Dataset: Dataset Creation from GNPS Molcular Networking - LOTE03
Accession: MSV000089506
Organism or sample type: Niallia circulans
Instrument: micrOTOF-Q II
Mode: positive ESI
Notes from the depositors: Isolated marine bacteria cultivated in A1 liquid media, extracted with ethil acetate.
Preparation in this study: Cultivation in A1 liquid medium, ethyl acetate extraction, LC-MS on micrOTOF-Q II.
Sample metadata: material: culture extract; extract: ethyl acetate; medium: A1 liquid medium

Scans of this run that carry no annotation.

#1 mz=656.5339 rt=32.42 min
**over 50%** 656.528
**up to 15%** 109.095	264.199	265.175	280.194	291.221	299.289	301.271	309.194	311.299	337.257	343.315	345.288	407.366	441.289	451.358	459.279	467.392	491.384	492.388	494.817	582.429	601.481	639.502	640.511	641.482	653.443	654.526

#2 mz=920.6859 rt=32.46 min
**over 50%** 341.326	905.688	906.668
**15 to 50%** 117.094	133.090	275.204	283.178	310.192	311.186	338.120	387.270	423.961	441.250	442.258	487.092	573.480	583.415	662.421	680.539	754.537	764.652	773.521	854.501	889.647	904.687	905.969	907.703	918.932

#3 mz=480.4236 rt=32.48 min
**over 50%** 271.264	283.177	329.299	478.327
**15 to 50%** 97.088	101.065	103.075	111.133	117.078	118.052	311.297	330.310	435.257	443.335	447.369	463.376	465.372	478.434
**up to 15%** 147.095	267.132	273.212	281.296	282.295	347.318	352.259	364.270	434.241	445.313

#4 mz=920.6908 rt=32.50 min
**over 50%** 341.335	904.618	905.662
**15 to 50%** 111.106	112.118	180.112	283.300	307.175	315.322	342.384	354.240	360.356	363.220	461.318	531.321	608.517	889.631	906.640
**up to 15%** 269.159	291.178	297.300	343.342	399.385	446.372	487.279	511.883	530.276	920.699

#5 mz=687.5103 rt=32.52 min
**over 50%** 397.223	415.240	483.356	653.469
**15 to 50%** 291.210	311.286	349.247	398.234	407.288	416.230	465.336	484.373	503.324	654.457	685.523
**up to 15%** 97.087	109.093	117.087	313.199	341.372	369.360	373.253	424.322	482.441	485.349	615.454	639.509	671.475

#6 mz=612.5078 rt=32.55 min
**over 50%** 612.500
**15 to 50%** 301.271
**up to 15%** 97.092	133.078	265.160	277.206	279.182	299.300	302.279	309.180	311.287	327.213	343.322	345.299	363.305	371.224	384.353	407.338	415.259	447.366	465.374	537.424	595.484	596.453	597.449	598.460	609.513	610.497

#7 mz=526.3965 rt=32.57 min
**over 50%** 285.279	286.285	327.198	507.429
**15 to 50%** 109.097	133.084	328.202	329.301	373.313	431.362	509.397	523.593	524.430	524.585
**up to 15%** 95.081	131.102	283.173	315.300	316.281	391.363	401.310	432.390	449.395	450.405	508.428	510.433	511.391	522.636

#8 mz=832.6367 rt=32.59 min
**over 50%** 832.629
**15 to 50%** 816.619
**up to 15%** 101.069	117.087	277.700	283.293	299.734	306.726	309.184	314.311	322.240	341.341	351.249	357.339	358.339	399.377	400.383	442.285	457.431	475.429	555.879	584.885	591.347	592.362	593.367	815.594	817.605	818.610

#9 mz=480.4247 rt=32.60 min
**over 50%** 329.304
**15 to 50%** 271.258	283.176	285.278	330.308	387.348	463.394	464.408
**up to 15%** 87.041	95.048	103.069	105.102	109.067	111.106	113.125	117.074	125.117	126.136	133.081	263.145	272.262	296.148	331.318	347.321	390.180	465.410	465.555	478.301

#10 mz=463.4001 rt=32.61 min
**over 50%** 297.289
**15 to 50%** 91.045	99.036	103.066	111.117	115.066	129.081	143.102	280.109	292.179	294.228	297.748	298.220	299.256	311.335	353.220	371.359	373.346	387.356	388.223	399.335	406.059	413.421	423.156	429.388	446.349	447.401	461.384

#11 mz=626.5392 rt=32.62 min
**over 50%** 301.276
**15 to 50%** 302.271	359.318	415.259	609.480	610.489	624.523
**up to 15%** 283.257	284.269	309.196	317.213	327.186	329.285	360.335	367.242	368.291	377.325	411.231	416.260	417.356	435.365	455.305	472.318	493.411	584.473	607.433	611.447	623.556

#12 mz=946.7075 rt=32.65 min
**over 50%** 373.099	931.665
**15 to 50%** 101.063	133.092	257.249	284.319	291.863	343.083	355.323	383.382	427.405	495.509	517.395	551.316	558.405	591.600	676.407	726.956	735.427	735.585	753.573	754.631	755.535	887.693	930.091	930.641	932.702	943.662

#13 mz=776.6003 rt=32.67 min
**over 50%** 341.341
**15 to 50%** 283.297	289.250	369.359	399.379	457.422	648.409	759.557
**up to 15%** 115.068	277.212	283.190	284.300	311.323	339.312	342.335	349.258	367.257	370.383	382.823	398.422	400.385	424.301	476.438	515.443	540.412	631.546	647.404	760.560

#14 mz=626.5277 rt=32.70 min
**over 50%** 301.272
**15 to 50%** 302.277	359.318	609.488
**up to 15%** 103.075	117.087	271.268	283.265	292.715	293.184	319.282	329.304	360.311	377.321	415.260	417.325	435.358	472.309	610.499	624.525

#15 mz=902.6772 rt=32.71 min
**over 50%** 169.188	314.739	315.188	366.280	539.432	625.300	659.590	718.998	886.684	887.622
**15 to 50%** 307.251	308.249	350.996	384.363	444.275	449.823	554.034	602.398	669.009	827.186	843.704	889.376	899.769
**up to 15%** 854.651

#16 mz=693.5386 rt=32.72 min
**over 50%** 412.281
**15 to 50%** 319.249	337.252	413.290	430.290	448.309	640.496
**up to 15%** 107.077	117.079	277.194	283.261	309.272	338.256	414.293	431.299	449.294	461.297	479.294	480.298	501.320	581.383	641.475	658.495	659.505	675.403	676.515	677.534	679.483

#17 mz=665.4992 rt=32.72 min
**over 50%** 291.214	311.292	349.249	407.297
**15 to 50%** 117.089	264.263	289.186	290.189	308.263	309.186	320.336	345.317	370.367	389.262	425.312	461.403	465.351	509.603	523.375	524.380	533.365	619.471	648.410	648.566	651.470	656.476	658.495	663.458

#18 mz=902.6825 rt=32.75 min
**over 50%** 295.186	311.327	313.287	356.226	370.389	395.379	397.234	691.474	799.615	843.590	886.748	887.713	888.682
**15 to 50%** 298.230	369.870	588.395	690.425	705.848	858.765	881.122	881.578	884.647	899.741
**up to 15%** 341.351	898.517

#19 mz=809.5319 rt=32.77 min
**over 50%** 809.543
**15 to 50%** 101.056	336.743	369.390	447.280	713.460	730.467	764.473	793.661
**up to 15%** 141.155	159.146	300.699	309.316	311.353	312.333	336.225	342.340	353.232	371.222	445.416	460.401	475.350	530.315	631.495	714.473	747.481	747.705	758.552

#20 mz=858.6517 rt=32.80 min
**over 50%** 842.630	858.645
**15 to 50%** 341.339	369.367	384.350	843.647
**up to 15%** 111.123	117.053	133.083	194.807	283.175	283.272	293.277	308.264	309.182	310.196	340.319	399.388	490.330	496.382	515.416	530.553	560.548	592.363	595.447	731.998	841.603	855.000

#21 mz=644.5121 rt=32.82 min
**over 50%** 515.356	644.514
**15 to 50%** 403.233	516.355	627.481
**up to 15%** 277.214	321.251	404.229	517.348	628.480

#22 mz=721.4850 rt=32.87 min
**over 50%** 721.486
**up to 15%** 270.696	291.199	309.272	309.719	311.312	314.753	341.345	379.250	380.164	399.380	421.315	423.343	424.339	425.342	427.436	428.431	483.375	487.022	493.378	540.444	574.376	592.527	604.369	625.368	657.479	669.450	719.521

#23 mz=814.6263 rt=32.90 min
**over 50%** 814.624
**15 to 50%** 797.589	798.599
**up to 15%** 109.098	111.119	133.085	283.293	296.242	309.175	313.306	331.276	339.329	340.339	354.202	383.354	384.357	391.216	399.255	453.337	547.322	610.635	625.605	674.158	690.466	798.815	799.616	800.593	811.218

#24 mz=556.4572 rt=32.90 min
**over 50%** 315.178	427.305
**15 to 50%** 428.311
**up to 15%** 277.209	316.181	371.224	429.313	539.427

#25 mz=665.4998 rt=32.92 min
**over 50%** 349.260	662.490	663.478
**15 to 50%** 117.078	291.218	407.293	408.289	465.339	523.380
**up to 15%** 97.056	99.081	262.191	270.194	281.168	291.739	302.715	329.253	367.261	378.301	380.464	409.296	461.301	466.343	541.375	598.448	599.472	662.799	663.753

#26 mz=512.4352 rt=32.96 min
**over 50%** 271.155
**15 to 50%** 327.206	383.280	384.295
**up to 15%** 94.065	95.079	102.050	105.072	121.068	122.062	165.089	213.248	272.164	272.272	277.300	282.329	283.169	321.240	336.242	401.372	448.360	457.256	461.461	462.175	496.403	497.364	505.957	509.592

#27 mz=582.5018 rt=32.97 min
**over 50%** 315.290	582.497
**15 to 50%** 117.091	316.290	371.230	373.335	565.469	580.484
**up to 15%** 174.089	271.266	275.255	283.250	285.329	310.664	330.148	372.217	375.332	411.297	440.321	466.347	479.333	508.455	547.454	562.399	566.464	567.448	567.635	579.510

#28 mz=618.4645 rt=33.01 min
**over 50%** 618.467
**up to 15%** 243.140	273.194	283.273	284.263	285.271	310.197	313.294	327.175	353.207	371.228	374.250	387.256	405.273	416.250	466.390	538.426	554.464	581.382	582.391	583.442	598.482	599.487	600.523	613.880	614.582	615.511	616.449

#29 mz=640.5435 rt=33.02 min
**over 50%** 640.542
**15 to 50%** 371.210	595.465	596.491	638.587
**up to 15%** 59.894	101.055	111.054	113.047	286.273	313.292	327.206	347.178	361.306	370.376	375.324	397.233	415.304	421.342	422.405	450.127	459.316	495.464	505.225	530.515	590.447	597.461	637.473

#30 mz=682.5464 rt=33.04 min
**over 50%** 665.517	682.544
**15 to 50%** 339.327	415.251	666.522
**up to 15%** 309.186	327.207	340.331	383.346	384.355	416.262	427.374	515.427	577.451	618.548	621.492	667.512

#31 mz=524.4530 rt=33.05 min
**over 50%** 301.272	507.433	524.446
**15 to 50%** 283.179	313.308	327.186	359.314	508.427	522.589
**up to 15%** 89.067	97.093	125.126	133.050	283.835	285.166	302.278	314.321	319.281	357.349	360.308	361.352	412.331	415.158	417.369	419.391	463.383	509.394	510.402

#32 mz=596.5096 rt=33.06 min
**over 50%** 596.515
**15 to 50%** 551.438
**up to 15%** 255.121	273.148	283.156	287.290	292.216	311.319	313.329	315.344	327.199	327.328	330.287	339.088	426.319	444.366	463.363	508.426	552.441	552.614	553.416	567.468	570.468	579.491	580.466	581.415	594.471	594.625

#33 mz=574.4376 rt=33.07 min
**over 50%** 574.442
**up to 15%** 133.078	273.196	275.196	296.250	327.169	328.201	329.216	330.192	334.282	343.126	354.218	360.337	371.248	372.224	384.438	401.231	415.261	457.733	489.330	554.489	555.469	570.378	571.478	572.406	572.730

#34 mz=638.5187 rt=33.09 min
**over 50%** 621.488	638.528
**15 to 50%** 371.226	622.483
**up to 15%** 101.053	109.099	283.175	295.230	327.199	339.327	372.224	383.338	384.349	427.355	489.409	578.481	623.496	636.600

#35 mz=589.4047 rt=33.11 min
**over 50%** 587.449	589.401
**up to 15%** 95.077	109.024	255.219	274.163	283.279	284.266	323.199	327.302	347.213	374.236	389.223	411.372	416.351	430.448	440.345	446.357	455.363	472.212	483.529	493.320	494.341	526.357	586.174	586.383	586.547	586.936

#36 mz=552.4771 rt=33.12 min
**over 50%** 550.625
**15 to 50%** 552.478
**up to 15%** 283.170	298.346	299.350	507.430	508.426

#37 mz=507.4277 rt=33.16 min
**over 50%** 463.407
**15 to 50%** 109.091	133.107	355.215	375.121	397.334	464.409	493.489	505.254	505.400
**up to 15%** 240.172	269.126	281.278	293.140	297.290	304.075	305.137	387.345	408.234	408.488	419.364	420.374	434.385	465.341	466.211	489.382	492.305	492.442

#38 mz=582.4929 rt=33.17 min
**over 50%** 315.284
**15 to 50%** 285.272	316.295	329.292	371.220	373.319	565.470	566.454
**up to 15%** 107.080	111.104	117.085	131.110	257.249	286.270	330.308	333.276	334.311	374.338	391.325	392.340	431.377	449.376	489.376	507.428	553.244	567.454	579.505	580.570

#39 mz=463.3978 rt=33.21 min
**over 50%** 419.368
**15 to 50%** 283.263	299.327	339.246	420.378	435.310
**up to 15%** 101.066	105.056	125.130	213.953	234.915	283.693	284.099	291.770	295.703	343.269	357.339	363.246	374.074	376.678	418.804	420.050	422.436	430.383	445.138	446.273	447.217	460.661

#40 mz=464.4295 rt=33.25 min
**over 50%** 419.366
**15 to 50%** 133.078	269.121	283.266	321.152	340.277	417.266	420.378	445.370	446.437	462.424
**up to 15%** 141.852	256.838	268.860	277.031	309.186	311.227	351.790	389.281	398.359	413.976	418.246	419.156	441.876	460.318

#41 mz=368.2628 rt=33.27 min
**over 50%** 368.262
**up to 15%** 98.007	98.087	99.020	100.994	101.051	103.052	104.981	105.065	126.036	127.034	330.208	353.345	364.818	366.255	366.726

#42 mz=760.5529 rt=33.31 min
**over 50%** 299.220	485.298	486.315
**15 to 50%** 117.092	123.140	285.301	299.070	311.323	341.332	342.357	349.249	362.722	369.364	370.412	389.242	401.285	407.297	408.306	427.421	453.334	473.827	483.374	545.393	603.403	659.557	748.656	757.597	758.556

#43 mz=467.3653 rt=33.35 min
**over 50%** 467.372
**up to 15%** 283.172	300.201	378.109	401.779	423.236	425.277	433.404	451.355	464.526	465.348

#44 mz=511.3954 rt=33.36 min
**over 50%** 327.212	496.417
**15 to 50%** 102.047	109.093	310.208	328.205	438.411	470.366	476.391	478.407	508.487	509.569
**up to 15%** 260.113	327.083	447.730	495.404	509.696

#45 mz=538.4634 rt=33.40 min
**over 50%** 329.299	387.344	521.423	536.492
**15 to 50%** 272.261	283.280	285.281	297.224	303.298	309.219	325.196	327.193	330.313	341.196	343.307	394.352	417.390	441.773	469.390	513.353	519.336	522.410
**up to 15%** 280.869	283.727	300.308	328.936	332.376	389.085

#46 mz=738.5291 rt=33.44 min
**over 50%** 109.110	115.085	268.192	291.222	294.237	299.745	302.192	311.311	342.332	349.257	355.350	371.291	373.238	407.274	422.351	465.343	481.801	523.375	524.358	558.440	579.332	598.439	714.571	735.520	736.586
**15 to 50%** 339.266	341.316	640.438

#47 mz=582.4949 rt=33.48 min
**over 50%** 285.269	565.470
**15 to 50%** 286.292	299.293	329.298	343.344	371.222	372.205	431.371	489.413	507.421	565.691	580.532
**up to 15%** 112.118	117.090	257.224	271.196	283.174	303.286	315.196	345.351	374.346	391.306	392.358	432.387	449.359	517.277	566.439

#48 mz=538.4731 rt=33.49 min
**over 50%** 329.300
**15 to 50%** 327.206	330.290	521.445	536.489
**up to 15%** 125.127	264.270	271.816	282.274	283.333	285.291	299.303	309.251	310.236	327.776	328.180	368.248	387.341	388.364	417.422	424.355	446.373	510.369	522.416	523.405	526.965	535.518	536.606

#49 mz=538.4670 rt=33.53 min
**over 50%** 329.300
**15 to 50%** 387.342	521.428
**up to 15%** 97.089	103.074	111.110	271.269	272.252	282.278	283.185	312.268	317.157	327.201	329.090	330.310	347.303	367.142	379.218	402.353	405.342	419.360	445.426	463.388	464.343	478.464	535.491	536.527	536.574

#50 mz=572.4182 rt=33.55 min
**over 50%** 572.422
**up to 15%** 269.279	309.213	337.147	341.222	371.206	373.326	378.038	384.327	387.337	411.276	424.313	459.311	484.385	498.420	499.519	502.661	503.423	512.401	520.478	535.478	539.447	553.409	554.385	568.560	569.519	569.684	570.487

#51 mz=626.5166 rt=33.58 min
**over 50%** 626.514
**15 to 50%** 301.261
**up to 15%** 95.080	97.019	101.049	186.217	271.139	279.188	283.275	299.293	302.259	324.090	341.217	343.298	343.408	345.315	346.310	363.310	379.322	403.339	404.342	407.211	416.256	461.392	489.384	609.507	610.550	624.497
